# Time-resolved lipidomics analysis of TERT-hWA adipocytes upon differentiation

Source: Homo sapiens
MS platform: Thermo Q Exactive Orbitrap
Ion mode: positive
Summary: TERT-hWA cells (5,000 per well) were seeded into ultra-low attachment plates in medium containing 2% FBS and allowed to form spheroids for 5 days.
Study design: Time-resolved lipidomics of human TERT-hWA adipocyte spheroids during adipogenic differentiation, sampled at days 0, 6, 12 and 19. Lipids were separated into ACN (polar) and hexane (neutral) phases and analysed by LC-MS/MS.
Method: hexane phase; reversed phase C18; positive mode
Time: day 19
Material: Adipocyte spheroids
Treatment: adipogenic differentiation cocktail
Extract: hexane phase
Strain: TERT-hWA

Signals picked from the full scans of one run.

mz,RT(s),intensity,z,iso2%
472.3642,164,5.4e4,-,-
285.2427,164,2.6e4,-,-
422.8092,164,1.7e4,-,-
394.2591,164,1.5e4,-,-
600.4689,167,2.3e5,1,-
283.1905,167,3.9e4,-,-
295.2268,167,3.9e4,-,-
482.3703,167,3.8e4,-,-
659.5143,167,2.5e4,-,-
340.2846,167,2.4e4,-,-
442.3170,170,6.8e4,-,-
428.3376,170,5.2e4,-,-
436.3638,170,5.1e4,-,-
470.3497,170,2.7e4,-,-
267.9178,170,1.6e4,-,-
408.3324,172,2.8e5,1,-
408.2303,172,1.9e5,-,-
615.4878,172,4.3e4,-,-
456.3688,172,1.8e4,-,-
348.2382,172,1.6e4,-,-
277.2163,172,1.3e4,-,-
648.4688,175,8.0e4,-,-
398.2905,175,7.2e4,-,-
412.3425,175,6.7e4,-,-
384.3112,175,5.1e4,-,-
394.3171,175,4.5e4,-,-
293.2103,175,1.5e4,-,-
510.4007,178,6.4e4,-,-
426.3228,178,3.6e4,-,-
350.2541,178,1.7e4,-,-
392.3373,180,9.2e4,-,-
571.4615,180,6.1e4,-,-
544.3854,180,5.7e4,-,-
604.4427,183,1.7e5,1,-
414.1835,183,1.6e5,-,-
323.2218,183,9.7e4,-,-
386.2907,183,7.9e4,-,-
309.2838,183,1.8e4,-,-
432.8381,183,1.7e4,-,-
466.3747,186,7.9e4,-,-
500.3591,186,6.5e4,-,-
356.3889,186,6.0e4,-,-
702.5369,186,3.8e4,-,-
407.3362,186,3.1e4,-,-
368.2650,186,1.9e4,-,-
256.8507,186,1.8e4,-,-
290.2773,186,1.8e4,-,-
457.2779,186,1.6e4,-,-
584.4383,186,1.6e4,-,-
560.4166,188,2.9e5,1,-
480.1579,188,2.0e5,1,21
463.1313,188,1.5e5,1,23
485.1133,188,3.1e4,-,-
746.5629,188,2.7e4,-,-
445.1208,188,2.3e4,-,-
324.8085,188,2.1e4,-,-
371.3164,188,1.8e4,-,-
266.8498,188,1.6e4,-,-
400.9125,188,1.4e4,-,-
334.3317,191,1.6e5,-,-
363.3107,191,1.2e5,-,-
320.2799,191,1.1e5,-,-
348.3112,191,9.1e4,-,-
530.3697,191,7.6e4,-,-
329.2453,191,7.5e4,-,-
303.2534,191,4.4e4,-,-
344.3162,191,2.8e4,-,-
297.0828,191,2.6e4,-,-
396.3115,191,2.1e4,-,-
324.2748,191,2.0e4,-,-
299.3505,194,2.2e4,-,-
273.2211,194,1.7e4,-,-
298.2378,194,1.5e4,-,-
302.2693,194,1.5e4,-,-
330.2280,194,1.4e4,-,-
319.2846,196,2.7e5,1,-
456.3328,196,9.5e4,-,-
422.3482,196,7.9e4,-,-
658.5107,196,6.8e4,-,-
259.2057,196,4.1e4,-,-
287.1545,196,3.1e4,-,-
307.3039,196,3.0e4,-,-
348.8779,196,1.7e4,-,-
350.2175,196,1.6e4,-,-
552.7887,196,1.5e4,-,-
335.3351,199,3.3e4,-,-
356.3163,199,2.7e4,-,-
342.3370,199,2.0e4,-,-
380.1987,202,1.8e4,-,-
412.3062,204,9.7e4,-,-
422.2904,204,3.5e4,-,-
420.3326,207,1.5e5,-,-
378.3218,207,8.4e4,-,-
500.3954,207,6.9e4,-,-
409.2337,207,5.0e4,-,-
466.4110,207,3.7e4,-,-
371.1016,207,3.4e4,-,-
450.3218,210,5.7e4,-,-
300.1810,210,1.6e4,-,-
251.0004,212,2.0e4,-,-
336.2383,212,1.7e4,-,-
332.2798,215,2.6e5,-,-
337.2352,215,1.7e5,-,-
456.2304,215,8.6e4,1,-
428.1993,215,3.2e4,-,-
420.8120,215,2.8e4,-,-
346.2956,215,2.3e4,-,-
416.8650,215,1.4e4,-,-
456.3689,218,9.1e4,-,-
368.2800,218,6.4e4,-,-
380.2800,218,5.5e4,-,-
430.8411,218,5.0e4,-,-
335.2217,218,4.8e4,-,-
356.3526,218,4.5e4,-,-
396.3112,218,3.7e4,-,-
329.3611,220,2.2e4,-,-
342.3368,220,1.6e4,-,-
476.3173,223,9.8e4,1,-
422.3847,223,7.5e4,-,-
362.3269,223,2.7e4,-,-
418.8096,223,2.0e4,-,-
372.3478,223,1.6e4,-,-
427.2460,223,1.6e4,-,-
629.3702,226,2.4e4,-,-
716.5525,229,4.1e4,-,-
275.2373,229,2.9e4,-,-
288.9221,231,1.3e5,-,-
452.3375,231,7.0e4,1,-
672.5262,231,6.9e4,1,-
682.3639,231,6.5e4,1,-
654.3328,231,3.9e4,1,-
429.2621,231,3.6e4,-,-
303.2319,231,2.9e4,-,-
378.8390,231,2.0e4,-,-
365.8156,231,2.0e4,-,-
384.3112,234,2.4e5,1,-
412.3427,234,1.5e5,-,-
460.3633,234,1.3e5,-,-
446.3478,234,1.3e5,-,-
304.8946,234,1.3e5,-,-
270.2794,234,1.0e5,-,-
356.9097,234,7.0e4,-,-
488.3955,234,6.8e4,-,-
474.3791,234,6.2e4,-,-
362.8533,234,5.1e4,-,-
285.3348,234,4.2e4,-,-
498.8279,234,3.4e4,-,-
482.8559,234,3.3e4,-,-
398.3997,234,3.3e4,-,-
261.2216,234,3.2e4,-,-
256.8507,234,3.0e4,-,-
283.2262,234,2.7e4,-,-
423.3876,234,2.6e4,-,-
302.2690,234,2.3e4,-,-
324.2018,234,2.0e4,-,-
287.2005,234,1.8e4,-,-
521.3276,234,1.8e4,-,-
628.5000,237,1.1e5,1,-
346.8804,237,5.3e4,-,-
320.2797,237,5.1e4,-,-
348.8254,237,4.9e4,-,-
414.8682,237,4.6e4,-,-
304.3002,237,3.9e4,-,-
535.9025,237,3.6e4,-,-
557.9160,237,3.1e4,-,-
370.3684,237,2.4e4,-,-
269.1749,237,2.3e4,-,-
300.8223,237,2.3e4,-,-
364.8504,237,1.7e4,-,-
350.2539,237,1.6e4,-,-
378.3582,239,1.3e5,-,-
296.8629,239,2.3e4,-,-
398.7524,239,2.2e4,-,-
408.7811,239,2.2e4,-,-
584.4738,242,1.8e5,1,-
290.1348,242,2.7e4,-,-
454.3295,242,2.3e4,-,-
281.8429,242,2.0e4,-,-
266.8497,242,1.7e4,-,-
369.3843,245,2.9e4,-,-
566.8151,245,2.1e4,-,-
540.4476,247,2.4e5,1,-
401.4106,247,2.6e4,-,-
301.2933,247,2.2e4,-,-
258.2431,247,1.8e4,-,-
389.2091,250,1.5e5,1,-
384.2535,250,1.2e5,-,-
372.8822,250,6.8e4,-,-
394.2954,250,3.1e4,-,-
352.2333,250,2.5e4,-,-
378.3346,250,2.4e4,-,-
582.2079,253,2.6e5,1,36
371.1015,253,7.1e4,-,-
375.0668,253,2.6e4,-,-
379.3614,253,2.5e4,-,-
450.3799,253,2.2e4,-,-
659.5140,253,1.9e4,-,-
332.2435,253,1.7e4,-,-
318.2429,253,1.6e4,-,-
601.4401,255,3.3e4,2,-
537.1501,255,3.1e4,-,-
558.1714,255,2.2e4,-,-
488.7989,255,2.1e4,-,-
304.1755,255,1.6e4,-,-
300.1810,258,2.0e4,-,-
358.3318,261,9.5e4,1,-
330.3005,261,6.0e4,-,-
335.2557,261,2.8e4,-,-
311.2947,261,2.5e4,-,-
305.2525,261,2.0e4,-,-
424.8975,263,5.2e4,-,-
623.4532,263,2.3e4,-,-
576.8448,263,2.2e4,-,-
291.8718,263,2.1e4,-,-
257.2670,263,2.0e4,-,-
254.1964,263,1.8e4,-,-
436.3999,266,9.9e4,1,-
391.3417,266,5.9e4,-,-
308.2946,266,5.3e4,-,-
293.1733,266,2.2e4,-,-
459.2666,269,2.4e5,1,-
476.2932,269,2.0e5,-,-
282.2794,269,7.8e4,-,-
440.8697,269,6.1e4,-,-
557.4142,269,5.4e4,-,-
535.4010,269,5.3e4,-,-
340.2120,269,1.9e4,-,-
513.3881,271,6.2e4,-,-
579.4271,271,4.2e4,-,-
264.8528,271,1.8e4,-,-
392.3738,274,1.4e5,1,-
347.3158,274,8.9e4,-,-
385.2353,274,5.0e4,-,-
498.2775,274,4.4e4,-,-
560.8719,274,1.9e4,-,-
393.2895,277,1.5e5,-,-
408.3110,277,1.0e5,1,-
491.3745,277,5.9e4,-,-
460.7835,277,2.7e4,-,-
306.2641,277,2.0e4,-,-
513.8898,279,3.0e4,-,-
832.6358,279,2.7e4,-,-
480.3895,279,2.5e4,-,-
348.3475,282,1.6e5,1,-
303.2896,282,1.3e5,-,-
469.8631,282,2.7e4,-,-
528.7711,282,2.3e4,-,-
876.6621,282,2.2e4,-,-
374.2218,285,1.2e5,-,-
325.2714,285,4.8e4,-,-
447.3482,285,4.7e4,-,-
558.4180,285,4.0e4,-,-
788.6100,285,3.1e4,-,-
766.5246,285,3.1e4,-,-
810.5503,285,2.6e4,-,-
257.0997,285,2.3e4,-,-
354.2495,285,2.1e4,-,-
488.3951,288,3.0e4,-,-
314.3056,288,2.8e4,-,-
688.5212,288,2.2e4,-,-
431.9178,288,1.9e4,-,-
472.3789,290,7.3e4,-,-
469.3619,290,4.1e4,-,-
392.7958,290,3.7e4,-,-
465.3191,290,3.4e4,-,-
323.1901,290,2.5e4,-,-
317.8857,290,2.4e4,-,-
290.2328,290,2.2e4,-,-
337.3143,290,2.2e4,-,-
314.2328,290,2.2e4,-,-
356.3163,290,2.0e4,-,-
254.1964,290,1.8e4,-,-
421.2930,293,9.9e4,-,-
253.2161,293,2.9e4,-,-
550.8439,293,2.7e4,-,-
629.3701,293,2.3e4,-,-
363.2528,296,9.1e4,1,-
744.5837,296,3.7e4,-,-
460.3636,296,3.5e4,-,-
703.5081,296,3.1e4,-,-
418.8099,296,2.4e4,-,-
788.5370,296,2.2e4,-,-
282.1914,296,1.9e4,-,-
519.3719,299,4.1e4,-,-
744.5104,299,3.1e4,-,-
934.5660,299,2.8e4,-,-
271.2270,299,2.8e4,-,-
722.4978,299,2.6e4,-,-
274.1650,299,2.4e4,-,-
377.2691,301,5.5e4,-,-
906.5732,301,4.1e4,-,-
425.3058,301,3.7e4,-,-
444.3233,301,3.7e4,-,-
407.3331,301,3.6e4,-,-
700.5574,301,3.2e4,-,-
326.3055,301,2.8e4,-,-
338.2538,301,2.5e4,-,-
480.3892,301,2.5e4,-,-
288.2535,301,2.3e4,-,-
672.5261,301,2.1e4,-,-
384.3476,304,1.1e5,1,-
356.2796,304,9.8e4,1,-
265.1801,304,2.5e4,-,-
700.4844,304,2.2e4,-,-
269.1369,304,1.9e4,-,-
429.4057,307,1.3e5,1,-
927.5028,307,6.3e4,1,-
615.4560,307,5.2e4,-,-
656.5309,307,3.6e4,-,-
393.3770,307,2.5e4,-,-
337.2352,307,2.4e4,-,-
725.5212,307,2.2e4,-,-
406.3295,309,1.3e5,-,-
317.3052,309,1.1e5,-,-
362.3631,309,8.1e4,-,-
659.4819,309,4.9e4,-,-
681.4950,309,4.6e4,2,-
307.8570,309,4.1e4,-,-
339.2879,309,3.5e4,-,-
911.5276,309,3.0e4,-,-
422.3037,309,3.0e4,-,-
406.7846,309,3.0e4,-,-
283.1754,309,2.9e4,-,-
328.2483,309,2.1e4,-,-
572.4326,312,7.4e4,-,-
612.5050,312,3.5e4,-,-
365.2666,312,2.6e4,-,-
346.0096,312,2.3e4,-,-
321.2058,312,2.0e4,-,-
566.8162,312,2.0e4,-,-
656.2266,315,2.2e5,1,40
571.9309,315,4.2e4,-,-
340.3940,315,3.4e4,-,-
450.3795,315,3.4e4,-,-
637.4688,318,5.3e4,2,-
593.9443,318,4.9e4,-,-
444.2876,318,4.3e4,-,-
568.4789,318,4.2e4,-,-
659.9835,318,4.0e4,-,-
350.8221,318,3.4e4,-,-
357.3002,318,3.4e4,-,-
493.3507,318,2.8e4,-,-
615.9573,320,4.5e4,-,-
329.3527,320,3.3e4,-,-
464.3948,320,2.9e4,-,-
299.2583,320,2.4e4,-,-
328.2848,320,2.4e4,-,-
634.4472,323,2.8e5,-,-
310.3106,323,1.8e5,-,-
571.4297,323,6.3e4,-,-
524.4523,326,5.3e4,-,-
276.2172,326,3.0e4,-,-
352.2332,326,2.9e4,-,-
299.1469,326,2.3e4,-,-
593.4424,328,7.4e4,-,-
280.1753,328,3.1e4,-,-
323.1895,328,2.8e4,-,-
436.3670,331,7.4e4,-,-
549.4165,331,7.0e4,2,-
362.3266,331,4.8e4,-,-
413.2895,331,4.4e4,-,-
272.1495,331,3.4e4,-,-
441.7880,331,2.6e4,-,-
362.2172,331,2.4e4,-,-
422.3268,334,3.0e5,1,-
450.3582,334,1.6e5,1,-
290.8668,334,1.1e5,-,-
480.4262,334,7.2e4,-,-
871.5617,334,7.1e4,-,-
478.3531,334,6.9e4,-,-
507.3690,334,6.3e4,-,-
502.4107,334,5.2e4,-,-
552.3532,334,4.0e4,-,-
406.3523,334,3.8e4,-,-
340.9312,334,3.4e4,-,-
251.1279,334,3.0e4,-,-
592.4037,337,4.8e4,-,-
562.8185,337,4.6e4,-,-
298.3106,337,4.5e4,-,-
324.2372,337,4.0e4,-,-
674.7745,337,3.0e4,-,-
283.1905,337,2.8e4,-,-
420.3687,339,9.3e4,-,-
527.4037,339,5.2e4,2,-
262.2531,339,3.2e4,-,-
460.7832,339,2.8e4,-,-
358.2508,342,2.6e5,-,-
563.3700,342,1.3e5,-,-
505.3906,342,5.2e4,-,-
483.3776,342,4.7e4,-,-
261.1486,342,3.7e4,-,-
284.2222,342,3.3e4,-,-
458.4207,345,2.4e5,-,-
430.3895,345,2.3e5,-,-
434.3243,345,1.2e5,-,-
533.3962,345,4.8e4,-,-
536.1663,345,4.8e4,-,-
519.3793,345,3.4e4,-,-
376.3420,345,3.4e4,-,-
271.2270,345,3.4e4,-,-
